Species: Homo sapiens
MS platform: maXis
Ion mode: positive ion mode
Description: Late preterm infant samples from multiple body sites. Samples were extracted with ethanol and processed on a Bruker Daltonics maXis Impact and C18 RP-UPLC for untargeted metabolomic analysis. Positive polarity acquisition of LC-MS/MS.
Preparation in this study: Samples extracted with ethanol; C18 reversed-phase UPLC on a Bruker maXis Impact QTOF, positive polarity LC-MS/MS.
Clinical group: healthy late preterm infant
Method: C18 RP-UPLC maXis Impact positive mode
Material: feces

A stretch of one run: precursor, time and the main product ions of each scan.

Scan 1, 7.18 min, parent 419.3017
picco 105.0392 int. 90
picco 112.0574 int. 8
picco 133.0923 int. 11
picco 142.0675 int. 15
picco 151.0139 int. 6
picco 155.0768 int. 11
picco 163.0844 int. 149
picco 164.0859 int. 14
picco 171.0720 int. 6
picco 180.9964 int. 6
picco 207.0656 int. 6
picco 293.1526 int. 24
picco 301.1584 int. 66
picco 333.1869 int. 14
picco 353.2229 int. 7
picco 371.2302 int. 12
picco 417.2784 int. 9
picco 419.3015 int. 999

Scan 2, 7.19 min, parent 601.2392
picco 89.0650 int. 16
picco 121.0707 int. 13
picco 133.0928 int. 26
picco 149.0674 int. 13
picco 163.0838 int. 16
picco 177.1225 int. 13
picco 233.0908 int. 189
picco 234.0946 int. 26
picco 261.1236 int. 17
picco 261.2364 int. 12
picco 365.1566 int. 13
picco 381.1158 int. 221
picco 382.1201 int. 43
picco 421.1490 int. 11
picco 479.1945 int. 99
picco 480.1970 int. 28
picco 599.3910 int. 21
picco 601.2394 int. 999

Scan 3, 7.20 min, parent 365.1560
picco 95.0921 int. 63
picco 109.1085 int. 43
picco 163.0344 int. 51
picco 163.0829 int. 42
picco 181.0451 int. 46
picco 185.0187 int. 44
picco 189.0961 int. 53
picco 207.0678 int. 87
picco 233.0808 int. 60
picco 243.1118 int. 70
picco 247.0976 int. 52
picco 251.0908 int. 87
picco 277.1148 int. 77
picco 322.2917 int. 57
picco 362.2527 int. 134
picco 362.7546 int. 239
picco 363.2715 int. 858
picco 365.1560 int. 999

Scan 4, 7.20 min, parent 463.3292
picco 85.1055 int. 6
picco 89.0644 int. 28
picco 105.0398 int. 11
picco 111.0467 int. 7
picco 121.0697 int. 8
picco 133.0942 int. 26
picco 156.0865 int. 12
picco 163.0830 int. 18
picco 169.0227 int. 7
picco 177.1206 int. 11
picco 215.0999 int. 8
picco 337.1812 int. 20
picco 433.2179 int. 11
picco 442.3512 int. 8
picco 460.3594 int. 11
picco 461.2415 int. 102
picco 461.3182 int. 22
picco 463.3301 int. 999

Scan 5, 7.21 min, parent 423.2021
picco 71.0909 int. 25
picco 83.0889 int. 25
picco 85.0326 int. 23
picco 89.0675 int. 41
picco 105.0402 int. 39
picco 133.0921 int. 26
picco 153.0019 int. 50
picco 162.9884 int. 32
picco 180.9989 int. 70
picco 199.0079 int. 24
picco 251.0895 int. 26
picco 275.0996 int. 23
picco 301.1578 int. 294
picco 302.1599 int. 41
picco 371.2326 int. 29
picco 420.3038 int. 456
picco 421.3012 int. 90
picco 423.2036 int. 999

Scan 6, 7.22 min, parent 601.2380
picco 89.0652 int. 14
picco 133.0927 int. 21
picco 149.0674 int. 8
picco 163.0848 int. 13
picco 233.0908 int. 209
picco 234.0940 int. 28
picco 261.1247 int. 15
picco 365.1545 int. 8
picco 381.1150 int. 252
picco 382.1181 int. 53
picco 383.1216 int. 9
picco 421.1485 int. 8
picco 479.1943 int. 133
picco 480.1983 int. 41
picco 599.3875 int. 13
picco 601.2377 int. 999

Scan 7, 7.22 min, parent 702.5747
picco 71.0902 int. 67
picco 85.1056 int. 101
picco 89.0643 int. 391
picco 117.0967 int. 97
picco 133.0925 int. 999
picco 134.0957 int. 79
picco 177.1212 int. 525
picco 221.1499 int. 128
picco 315.3063 int. 71
picco 359.2031 int. 84
picco 363.2697 int. 383
picco 364.2726 int. 103
picco 365.1561 int. 352
picco 503.3357 int. 85
picco 685.5511 int. 238
picco 686.5554 int. 132
picco 699.4623 int. 80
picco 702.5765 int. 437

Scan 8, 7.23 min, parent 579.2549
picco 105.0391 int. 229
picco 149.0673 int. 770
picco 150.0708 int. 86
picco 163.0837 int. 672
picco 164.0868 int. 80
picco 193.0959 int. 65
picco 575.4443 int. 140
picco 576.4483 int. 999
picco 577.3791 int. 34
picco 577.4521 int. 223

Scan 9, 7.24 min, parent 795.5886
picco 89.0646 int. 5
picco 133.0932 int. 12
picco 177.1203 int. 6
picco 792.5115 int. 8
picco 792.6448 int. 6
picco 793.0089 int. 7
picco 793.5737 int. 12
picco 795.5897 int. 999

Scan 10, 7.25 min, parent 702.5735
picco 85.1061 int. 130
picco 87.0489 int. 67
picco 89.0647 int. 513
picco 99.1211 int. 72
picco 113.1383 int. 72
picco 117.0963 int. 102
picco 133.0924 int. 999
picco 134.0965 int. 91
picco 177.1212 int. 550
picco 221.1496 int. 141
picco 271.2756 int. 75
picco 359.2014 int. 89
picco 363.2705 int. 138
picco 365.1532 int. 233
picco 503.3302 int. 82
picco 685.5461 int. 291
picco 686.5502 int. 95
picco 702.5724 int. 430

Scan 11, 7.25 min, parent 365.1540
picco 95.0895 int. 62
picco 97.1038 int. 56
picco 107.0904 int. 58
picco 185.1451 int. 56
picco 189.0522 int. 65
picco 207.0653 int. 290
picco 225.0796 int. 62
picco 233.0818 int. 99
picco 243.1072 int. 68
picco 251.0880 int. 57
picco 277.1092 int. 111
picco 321.1378 int. 54
picco 340.2365 int. 93
picco 340.7360 int. 104
picco 362.2513 int. 282
picco 362.7516 int. 425
picco 363.2670 int. 326
picco 365.1526 int. 999

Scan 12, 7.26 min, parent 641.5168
picco 71.0896 int. 84
picco 85.1057 int. 94
picco 89.0643 int. 543
picco 117.0961 int. 80
picco 121.0710 int. 55
picco 127.1552 int. 62
picco 133.0926 int. 999
picco 144.0846 int. 53
picco 149.0675 int. 105
picco 163.0829 int. 148
picco 166.0984 int. 97
picco 177.1206 int. 546
picco 178.1230 int. 60
picco 221.1524 int. 87
picco 261.2335 int. 116
picco 451.2586 int. 62
picco 638.4274 int. 58
picco 639.4396 int. 658

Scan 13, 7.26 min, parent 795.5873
picco 133.0926 int. 16
picco 177.1189 int. 6
picco 792.6372 int. 9
picco 793.5630 int. 6
picco 795.5870 int. 999

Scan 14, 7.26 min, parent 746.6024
picco 85.1056 int. 93
picco 87.0486 int. 66
picco 89.0645 int. 453
picco 113.1376 int. 88
picco 127.1540 int. 91
picco 133.0921 int. 999
picco 134.0970 int. 77
picco 175.1052 int. 67
picco 177.1213 int. 614
picco 183.2204 int. 81
picco 221.1490 int. 172
picco 227.2491 int. 84
picco 265.1780 int. 86
picco 271.2765 int. 81
picco 315.3051 int. 133
picco 729.5755 int. 308
picco 730.5781 int. 97
picco 746.6017 int. 646

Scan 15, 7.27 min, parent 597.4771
picco 71.0892 int. 79
picco 85.1040 int. 220
picco 87.0467 int. 88
picco 89.0624 int. 659
picco 99.1189 int. 62
picco 105.0362 int. 95
picco 117.0937 int. 66
picco 133.0897 int. 999
picco 134.0921 int. 69
picco 149.0635 int. 235
picco 163.0801 int. 259
picco 177.1174 int. 509
picco 221.1442 int. 77
picco 233.0854 int. 334
picco 261.2308 int. 87
picco 381.1059 int. 380
picco 479.1824 int. 205
picco 595.3981 int. 581

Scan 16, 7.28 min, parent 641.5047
picco 71.0888 int. 50
picco 85.1043 int. 102
picco 87.0468 int. 70
picco 89.0624 int. 528
picco 99.1195 int. 48
picco 111.1208 int. 50
picco 117.0942 int. 69
picco 127.1524 int. 60
picco 133.0899 int. 999
picco 134.0939 int. 56
picco 149.0660 int. 51
picco 175.1028 int. 47
picco 177.1170 int. 441
picco 221.1452 int. 92
picco 261.2309 int. 47
picco 277.2217 int. 48
picco 459.2940 int. 49
picco 639.4276 int. 273

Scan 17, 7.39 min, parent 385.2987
picco 145.0184 int. 15
picco 161.0684 int. 19
picco 163.0294 int. 38
picco 181.0343 int. 15
picco 183.0803 int. 14
picco 189.0466 int. 24
picco 205.0944 int. 13
picco 207.0571 int. 79
picco 225.0664 int. 16
picco 233.0726 int. 63
picco 251.0836 int. 81
picco 252.1755 int. 14
picco 277.0989 int. 75
picco 303.1182 int. 16
picco 321.1241 int. 24
picco 362.2358 int. 56
picco 362.7420 int. 20
picco 385.2991 int. 999

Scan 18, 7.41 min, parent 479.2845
picco 89.0612 int. 32
picco 133.0871 int. 52
picco 137.0013 int. 444
picco 147.0228 int. 37
picco 155.0121 int. 31
picco 191.0127 int. 173
picco 193.0651 int. 45
picco 200.9970 int. 106
picco 219.0081 int. 999
picco 220.0115 int. 85
picco 237.0190 int. 106
picco 275.0714 int. 74
picco 293.0819 int. 78
picco 349.1458 int. 68
picco 477.3268 int. 30

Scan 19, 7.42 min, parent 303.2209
picco 71.0146 int. 255
picco 89.0249 int. 999
picco 90.0280 int. 48
picco 99.0085 int. 41
picco 145.0880 int. 257

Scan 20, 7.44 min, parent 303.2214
picco 71.0149 int. 287
picco 89.0249 int. 999
picco 99.0095 int. 67
picco 145.0877 int. 198

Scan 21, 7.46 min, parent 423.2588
picco 134.9863 int. 122
picco 152.9973 int. 451
picco 162.9818 int. 350
picco 180.9926 int. 999
picco 181.9960 int. 44
picco 199.0034 int. 153
picco 237.0564 int. 46

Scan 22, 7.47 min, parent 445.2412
picco 177.0314 int. 31
picco 179.0708 int. 139
picco 259.0384 int. 122
picco 287.1065 int. 30
picco 315.1025 int. 151
picco 333.1132 int. 103
picco 343.1704 int. 38
picco 371.1665 int. 33
picco 389.1778 int. 211
picco 390.1816 int. 36
picco 443.3430 int. 999
picco 445.2417 int. 462

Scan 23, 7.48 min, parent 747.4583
picco 133.0880 int. 33
picco 389.1769 int. 71
picco 445.2411 int. 999
picco 446.2451 int. 249
picco 447.2471 int. 40

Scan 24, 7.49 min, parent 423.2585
picco 134.9862 int. 133
picco 152.9971 int. 484
picco 162.9817 int. 364
picco 180.9924 int. 999
picco 181.9959 int. 48
picco 199.0034 int. 151
picco 237.0561 int. 44

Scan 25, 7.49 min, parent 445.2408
picco 179.0707 int. 58
picco 259.0384 int. 50
picco 315.1023 int. 64
picco 333.1129 int. 40
picco 389.1771 int. 83
picco 443.3425 int. 999
picco 445.2410 int. 180

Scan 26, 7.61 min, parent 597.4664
picco 85.1021 int. 32
picco 89.0606 int. 195
picco 133.0872 int. 211
picco 177.1147 int. 101
picco 183.2141 int. 45
picco 261.1111 int. 38
picco 375.1480 int. 269
picco 376.1506 int. 41
picco 473.2200 int. 150
picco 474.2224 int. 44
picco 595.2596 int. 999

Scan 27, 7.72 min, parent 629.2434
picco 89.0608 int. 33
picco 133.0869 int. 42
picco 163.0772 int. 24
picco 177.1131 int. 27
picco 189.0184 int. 16
picco 243.1034 int. 11
picco 261.1126 int. 251
picco 262.1142 int. 39
picco 287.0875 int. 16
picco 325.2021 int. 58
picco 326.2009 int. 11
picco 337.1072 int. 67
picco 409.1304 int. 253
picco 410.1320 int. 76
picco 507.2064 int. 117
picco 508.2086 int. 41
picco 611.4754 int. 11
picco 629.2442 int. 999

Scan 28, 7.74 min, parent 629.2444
picco 89.0602 int. 17
picco 133.0861 int. 28
picco 163.0778 int. 27
picco 177.1118 int. 17
picco 189.0177 int. 22
picco 261.1118 int. 307
picco 262.1147 int. 53
picco 287.0933 int. 25
picco 325.2027 int. 50
picco 326.2081 int. 10
picco 337.1091 int. 58
picco 409.1309 int. 313
picco 410.1340 int. 73
picco 411.1372 int. 11
picco 507.2033 int. 122
picco 508.2084 int. 35
picco 629.2436 int. 999

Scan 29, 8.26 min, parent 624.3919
picco 180.9900 int. 38
picco 262.9971 int. 103
picco 477.9939 int. 35
picco 540.0106 int. 101
picco 558.0212 int. 34
picco 622.0345 int. 999

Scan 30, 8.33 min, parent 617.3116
picco 179.0683 int. 82
picco 259.0342 int. 114
picco 269.1370 int. 226
picco 275.0317 int. 63
picco 315.0989 int. 256
picco 316.1018 int. 49
picco 331.0936 int. 73
picco 333.1102 int. 66
picco 389.1711 int. 109
picco 477.9931 int. 65
picco 540.0093 int. 149
picco 543.2361 int. 60
picco 558.0203 int. 59
picco 561.2451 int. 123
picco 613.9261 int. 58
picco 614.4323 int. 36
picco 615.4358 int. 36
picco 617.3121 int. 999
